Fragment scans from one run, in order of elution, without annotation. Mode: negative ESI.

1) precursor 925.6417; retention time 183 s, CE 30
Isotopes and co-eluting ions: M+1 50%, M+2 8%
{436.2788, 100}; {673.4730, 6}; {673.5004, 11}; {925.6475, 10}

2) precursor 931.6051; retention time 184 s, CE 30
{436.2809, 100}; {895.5343, 21}; {931.6113, 11}

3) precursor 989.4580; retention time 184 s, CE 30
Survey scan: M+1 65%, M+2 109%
{436.2822, 2}; {465.3053, 1}; {480.3005, 2}; {494.2280, 2}; {895.5397, 2};
{953.4908, 44}; {953.6588, 1}; {986.3139, 1}; {989.4634, 100}

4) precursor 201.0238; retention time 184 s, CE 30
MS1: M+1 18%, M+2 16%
{59.0147, 100}

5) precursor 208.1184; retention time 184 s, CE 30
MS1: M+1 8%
{42.0002, 100}

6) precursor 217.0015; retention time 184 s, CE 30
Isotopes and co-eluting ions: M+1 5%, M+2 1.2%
{59.0138, 100}; {156.9834, 10}

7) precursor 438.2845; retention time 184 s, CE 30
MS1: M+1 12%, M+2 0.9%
{78.9592, 4}; {80.9622, 1}; {140.0111, 7}; {141.0148, 1}; {142.0182, 2};
{152.9967, 1}; {196.0356, 11}; {197.0407, 5}; {198.0419, 5}; {239.2373, 7};
{240.2417, 3}; {241.2432, 6}; {375.2249, 2}; {376.2321, 1}; {377.2360, 5};
{436.2823, 18}; {438.2877, 100}

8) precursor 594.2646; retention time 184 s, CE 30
{71.0136, 4}; {283.2618, 23}; {508.3385, 100}; {520.3726, 30}; {534.2470, 45}

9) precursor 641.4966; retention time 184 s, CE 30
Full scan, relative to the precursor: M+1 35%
{124.0170, 1}; {522.3875, 1}; {641.4994, 100}

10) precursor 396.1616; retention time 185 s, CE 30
{59.0148, 3}; {61.9880, 100}; {148.0431, 23}; {333.1186, 7}; {360.1252, 22}

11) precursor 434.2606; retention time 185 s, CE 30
{59.0137, 1}; {61.9898, 5}; {78.9624, 8}; {140.0112, 5}; {168.0639, 1};
{181.0689, 4}; {196.0345, 26}; {237.2192, 4}; {274.1689, 6}; {373.2141, 2};
{380.1676, 9}; {434.2618, 100}

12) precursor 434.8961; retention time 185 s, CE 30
{61.9911, 4}; {78.9589, 13}; {115.0915, 8}; {130.0872, 22}; {140.0190, 11};
{153.0022, 9}; {196.0381, 40}; {249.0104, 15}; {255.2393, 6}; {355.2764, 11};
{399.2414, 8}; {399.2641, 100}

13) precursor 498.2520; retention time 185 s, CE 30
{78.9620, 15}; {196.0312, 14}; {196.0395, 5}; {201.0226, 9}; {213.0341, 5};
{214.0441, 36}; {277.1185, 33}; {295.2281, 45}; {301.2160, 100}; {436.2697, 79};
{436.2927, 65}; {462.2196, 11}

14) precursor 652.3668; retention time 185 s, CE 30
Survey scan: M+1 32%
{72.9918, 3}; {128.9721, 2}; {218.1037, 3}; {236.1154, 8}; {283.2632, 20};
{297.2209, 11}; {311.2381, 3}; {325.2090, 7}; {341.2073, 15}; {499.2692, 2};
{505.2761, 2}; {508.3426, 100}; {558.3267, 3}; {560.3118, 3}; {592.3033, 3}

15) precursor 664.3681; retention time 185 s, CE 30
{59.0147, 4}; {141.0157, 100}; {297.2126, 8}; {297.2264, 6}; {341.2158, 18};
{508.3200, 7}; {510.1962, 5}; {519.2314, 10}; {545.2880, 5}; {563.2916, 8};
{590.3152, 24}; {590.3432, 20}

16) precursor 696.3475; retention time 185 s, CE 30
{187.0102, 4}; {201.0243, 100}; {562.3007, 27}

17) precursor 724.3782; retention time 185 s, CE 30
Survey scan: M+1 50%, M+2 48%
{59.0130, 2}; {201.0245, 100}; {214.0256, 3}; {214.9957, 2}; {217.0036, 2};
{229.0008, 15}; {545.2657, 7}; {590.2850, 3}; {590.3251, 30}; {642.5087, 5};
{664.3500, 4}

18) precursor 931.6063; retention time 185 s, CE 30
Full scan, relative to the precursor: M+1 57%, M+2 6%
{436.2819, 100}; {931.6172, 17}

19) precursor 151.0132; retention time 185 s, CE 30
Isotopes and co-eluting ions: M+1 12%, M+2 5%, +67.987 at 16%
{52.0211, 94}; {59.0105, 100}; {59.0150, 33}

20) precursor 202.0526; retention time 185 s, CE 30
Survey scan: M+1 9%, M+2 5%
{59.0140, 100}; {60.0161, 5}; {158.0398, 8}

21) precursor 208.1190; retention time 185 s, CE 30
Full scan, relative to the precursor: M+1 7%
{41.9979, 100}; {112.0909, 22}

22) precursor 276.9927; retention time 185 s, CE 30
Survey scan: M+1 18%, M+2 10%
{52.0182, 6}; {71.0121, 3}; {79.9599, 4}; {91.0141, 13}; {107.9924, 8};
{117.0280, 5}; {120.9964, 23}; {134.0095, 12}; {135.0056, 100}; {136.9902, 2};
{137.0001, 2}; {147.0032, 7}; {161.0209, 33}; {190.0161, 6}; {190.9891, 3};
{192.0363, 4}; {219.0423, 5}; {232.0260, 12}; {250.0415, 29}

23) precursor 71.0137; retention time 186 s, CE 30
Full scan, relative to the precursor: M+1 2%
{41.0043, 100}

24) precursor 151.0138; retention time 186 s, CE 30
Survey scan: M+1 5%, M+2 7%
{52.0200, 100}; {118.9029, 50}

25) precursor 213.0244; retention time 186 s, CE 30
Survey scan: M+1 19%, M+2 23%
{59.0140, 43}; {71.0142, 100}; {134.9145, 4}

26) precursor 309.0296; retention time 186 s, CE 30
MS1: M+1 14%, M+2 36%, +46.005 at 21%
{61.9887, 2}; {98.0244, 2}; {108.0449, 3}; {110.0591, 3}; {120.0451, 5};
{122.0609, 6}; {124.0398, 3}; {138.0560, 100}; {140.0761, 3}; {150.0588, 22};
{156.0660, 5}; {168.0657, 96}; {200.0569, 15}; {202.0563, 7}

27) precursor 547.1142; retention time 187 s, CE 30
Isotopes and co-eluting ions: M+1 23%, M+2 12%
{138.0586, 4}; {168.0638, 26}; {202.0515, 49}; {246.0399, 27}; {273.0495, 15};
{279.8743, 3}; {484.2323, 6}; {492.3379, 10}; {494.3546, 7}; {495.3656, 100};
{511.2419, 3}

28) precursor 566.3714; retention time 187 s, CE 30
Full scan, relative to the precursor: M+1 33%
{255.2315, 6}; {480.3082, 11}; {492.3415, 100}

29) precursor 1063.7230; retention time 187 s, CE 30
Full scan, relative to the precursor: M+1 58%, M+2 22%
{480.3045, 26}; {494.3475, 5}; {494.3660, 9}; {494.3965, 2}; {554.3436, 100};
{568.3939, 83}; {921.4939, 6}; {989.6627, 3}; {989.6882, 4}; {1063.7115, 7}

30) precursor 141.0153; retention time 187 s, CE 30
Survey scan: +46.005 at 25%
{58.8383, 3}; {59.0150, 100}

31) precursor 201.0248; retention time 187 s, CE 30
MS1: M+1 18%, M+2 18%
{59.0139, 100}

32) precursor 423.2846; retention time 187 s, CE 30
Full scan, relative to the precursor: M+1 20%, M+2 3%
{59.0128, 6}; {78.9586, 100}; {153.0020, 15}; {423.2815, 85}

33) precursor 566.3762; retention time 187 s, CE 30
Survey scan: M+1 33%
{492.3430, 100}

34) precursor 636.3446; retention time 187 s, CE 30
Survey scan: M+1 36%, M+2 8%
{59.0148, 5}; {141.0161, 100}; {306.0681, 3}; {343.2298, 8}; {466.3249, 3};
{480.3064, 5}; {492.3141, 4}; {492.3463, 30}; {517.2500, 5}; {517.2915, 2};
{562.2911, 28}; {562.3350, 19}; {576.2767, 14}; {576.3574, 5}; {598.3972, 11}

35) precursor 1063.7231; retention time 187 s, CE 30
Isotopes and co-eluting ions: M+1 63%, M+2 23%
{480.3078, 31}; {494.3570, 12}; {554.3453, 100}; {554.4071, 2}; {568.3953, 71};
{989.6804, 11}; {1063.7115, 6}

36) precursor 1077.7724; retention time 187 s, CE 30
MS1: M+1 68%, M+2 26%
{494.3522, 22}; {554.3359, 2}; {554.3557, 3}; {568.3938, 100}; {1003.7548, 5};
{1077.7758, 10}

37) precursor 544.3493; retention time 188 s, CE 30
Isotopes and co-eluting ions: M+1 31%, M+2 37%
{494.3588, 100}

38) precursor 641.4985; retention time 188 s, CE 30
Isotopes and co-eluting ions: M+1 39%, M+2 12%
{124.0178, 1}; {255.2346, 1}; {480.3066, 4}; {641.5002, 100}

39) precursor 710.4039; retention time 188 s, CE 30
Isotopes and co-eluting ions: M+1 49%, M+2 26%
{201.0244, 100}; {203.0246, 2}; {531.2816, 7}; {576.3438, 14}; {673.4740, 9};
{673.4990, 9}; {673.5181, 3}

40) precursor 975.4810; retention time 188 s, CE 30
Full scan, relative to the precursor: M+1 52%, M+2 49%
{466.3237, 6}; {480.3050, 15}; {494.3675, 1}; {881.4366, 1}; {881.4709, 1};
{903.4852, 1}; {921.4931, 4}; {921.5225, 1}; {921.5493, 1}; {939.4960, 2};
{939.5234, 1}; {975.4828, 100}

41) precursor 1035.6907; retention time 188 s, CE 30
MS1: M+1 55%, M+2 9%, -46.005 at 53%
{466.3260, 19}; {480.3034, 42}; {540.3613, 64}; {554.3392, 100}; {961.6486, 7};
{975.4781, 5}; {975.5076, 4}

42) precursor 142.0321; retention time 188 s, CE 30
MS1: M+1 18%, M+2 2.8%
{59.0142, 100}; {60.0172, 25}

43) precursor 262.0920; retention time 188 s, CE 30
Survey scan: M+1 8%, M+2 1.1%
{41.9990, 100}; {44.0146, 48}; {45.0339, 26}; {59.0174, 26}

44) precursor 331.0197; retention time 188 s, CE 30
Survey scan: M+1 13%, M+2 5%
{59.0139, 8}; {61.9876, 100}; {117.9564, 19}; {117.9682, 14}; {138.0590, 8}

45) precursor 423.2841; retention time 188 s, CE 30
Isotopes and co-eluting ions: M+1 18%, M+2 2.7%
{78.9601, 69}; {255.2447, 5}; {423.2815, 100}

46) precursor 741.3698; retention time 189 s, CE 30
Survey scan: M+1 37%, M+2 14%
{138.0567, 2}; {142.0318, 2}; {168.0654, 18}; {202.0538, 25}; {246.0377, 13};
{377.2455, 3}; {466.3302, 100}; {480.3059, 49}

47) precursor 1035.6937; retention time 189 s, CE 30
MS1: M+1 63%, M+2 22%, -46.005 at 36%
{466.3282, 11}; {480.3039, 33}; {540.3604, 50}; {554.3416, 100}; {961.6555, 7};
{1035.6902, 9}

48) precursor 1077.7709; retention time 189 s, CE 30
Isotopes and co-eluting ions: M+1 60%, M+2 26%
{494.3534, 19}; {540.3688, 4}; {554.3693, 4}; {568.3989, 100}; {1003.7093, 2};
{1003.7476, 3}; {1077.7721, 9}

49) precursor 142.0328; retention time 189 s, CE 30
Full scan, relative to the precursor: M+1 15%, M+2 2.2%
{59.0131, 57}; {60.0190, 100}

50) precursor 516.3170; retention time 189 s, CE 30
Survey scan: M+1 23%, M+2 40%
{466.3282, 100}

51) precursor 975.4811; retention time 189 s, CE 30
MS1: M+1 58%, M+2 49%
{466.3243, 3}; {480.3067, 6}; {881.4465, 2}; {903.4854, 1}; {921.5015, 3};
{939.5029, 3}; {972.3958, 1}; {975.4845, 100}

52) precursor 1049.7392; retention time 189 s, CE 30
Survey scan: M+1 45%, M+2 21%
{466.3262, 19}; {480.3070, 9}; {494.3578, 17}; {540.3641, 84}; {541.3621, 4};
{542.3672, 3}; {554.3159, 8}; {554.3495, 18}; {568.3942, 100}; {921.5024, 3};
{975.4844, 21}; {975.6470, 5}; {975.7054, 10}; {1049.7498, 4}

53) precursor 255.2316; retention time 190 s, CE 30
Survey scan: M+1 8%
{61.9880, 55}; {255.2341, 100}

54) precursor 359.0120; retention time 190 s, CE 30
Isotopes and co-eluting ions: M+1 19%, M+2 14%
{59.0144, 36}; {133.0451, 3}; {152.0333, 4}; {156.9805, 9}; {157.0310, 16};
{173.0078, 58}; {201.0224, 60}; {217.0015, 100}

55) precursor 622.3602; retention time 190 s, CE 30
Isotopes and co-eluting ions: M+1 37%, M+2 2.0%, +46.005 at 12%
{59.0148, 4}; {141.0160, 100}; {196.0336, 2}; {278.0271, 4}; {435.2468, 3};
{466.3258, 8}; {472.2783, 3}; {477.2347, 3}; {502.2682, 2}; {502.2916, 8};
{503.2565, 7}; {548.3180, 61}; {562.2950, 76}; {622.3530, 2}

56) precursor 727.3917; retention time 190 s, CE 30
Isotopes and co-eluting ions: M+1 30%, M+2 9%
{120.0418, 2}; {138.0554, 11}; {142.0323, 5}; {168.0656, 54}; {200.0530, 3};
{202.0533, 70}; {217.0052, 7}; {246.0451, 57}; {466.3293, 100}; {480.3037, 11};
{727.4014, 43}

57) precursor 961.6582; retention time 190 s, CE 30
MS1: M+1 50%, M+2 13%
{466.3236, 7}; {480.3091, 100}

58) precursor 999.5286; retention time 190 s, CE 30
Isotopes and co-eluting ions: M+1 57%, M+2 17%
{518.3124, 3}; {881.4655, 26}; {903.4821, 4}; {921.5038, 64}; {939.5106, 100}

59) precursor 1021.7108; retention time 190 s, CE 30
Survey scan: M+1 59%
{466.3269, 33}; {540.3649, 100}; {947.6775, 3}

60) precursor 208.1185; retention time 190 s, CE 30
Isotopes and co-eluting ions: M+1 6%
{41.9993, 67}; {42.0036, 100}; {59.0158, 79}

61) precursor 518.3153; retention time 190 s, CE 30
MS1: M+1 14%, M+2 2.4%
{377.2493, 2}; {466.3293, 100}; {468.3249, 6}

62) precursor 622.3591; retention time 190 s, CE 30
{59.0157, 6}; {141.0161, 100}; {196.0414, 2}; {446.2615, 2}; {466.3254, 11};
{477.2423, 2}; {503.2622, 8}; {540.2562, 2}; {548.3182, 59}; {562.2930, 52}

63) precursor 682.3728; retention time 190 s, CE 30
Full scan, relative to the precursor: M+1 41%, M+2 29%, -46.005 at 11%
{201.0243, 100}; {503.2588, 4}; {548.3168, 14}

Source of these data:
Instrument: ABI Sciex 6600 TripleTOF
Preparation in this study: Frozen holobiont ground, extracted with methanol/acetonitrile/water (2:2:1), dried, reconstituted in acetonitrile/water; HILIC (BEH Amide) LC-MS/MS on TripleTOF 6600, IDA, positive and negative modes.
Method: HILIC, negative mode
Run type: pooled QC
This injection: material: Holobiont; chromatography: HILIC; ACQUITY UPLC BEH Amide (100 x 2.1mm,1.7um); sample source: holobiont
Title: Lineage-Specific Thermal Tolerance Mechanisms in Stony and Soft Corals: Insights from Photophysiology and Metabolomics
